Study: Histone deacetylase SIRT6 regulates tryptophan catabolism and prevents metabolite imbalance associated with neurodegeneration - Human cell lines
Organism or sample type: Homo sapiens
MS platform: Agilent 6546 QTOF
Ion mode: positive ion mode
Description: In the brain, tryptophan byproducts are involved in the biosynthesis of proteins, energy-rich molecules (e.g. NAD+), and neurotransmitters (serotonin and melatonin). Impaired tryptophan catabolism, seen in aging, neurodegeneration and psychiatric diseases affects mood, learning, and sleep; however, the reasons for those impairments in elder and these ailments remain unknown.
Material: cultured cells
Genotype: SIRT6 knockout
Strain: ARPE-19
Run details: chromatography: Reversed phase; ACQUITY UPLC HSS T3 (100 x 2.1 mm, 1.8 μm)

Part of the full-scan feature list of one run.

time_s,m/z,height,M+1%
69,102.115,2.4e5,-
70,215.223,3.2e5,-
70,200.766,3.1e5,30
72,229.099,6.0e5,31
73,343.144,2.9e5,34
75,73.532,1.3e7,-
75,151.036,1.3e7,15
75,110.009,7.7e6,13
75,74.033,2.6e6,-
75,74.531,2.3e6,-
75,53.018,1.9e6,-
75,223.989,1.3e6,-
75,265.015,1.2e6,-
75,94.045,1.1e6,-
75,224.990,3.8e5,-
75,266.017,3.8e5,-
75,225.987,3.8e5,19
75,267.013,3.4e5,22
75,53.519,3.3e5,-
75,68.982,2.8e5,-
75,54.017,2.6e5,-
75,94.546,2.5e5,-
75,95.044,2.2e5,-
75,130.522,2.2e5,-
75,149.953,1.9e5,-
75,190.979,1.8e5,7
75,75.032,1.7e5,-
75,128.019,1.7e5,15
77,81.520,1.3e6,-
77,125.986,8.9e5,4
77,167.013,8.3e5,6
77,131.118,4.4e5,7
77,158.165,3.7e5,9
77,61.007,3.6e5,-
77,239.966,1.9e5,22
77,103.123,1.6e5,6
78,265.111,2.0e5,16
79,114.061,2.5e6,-
79,227.114,1.1e6,11
79,147.113,8.2e5,7
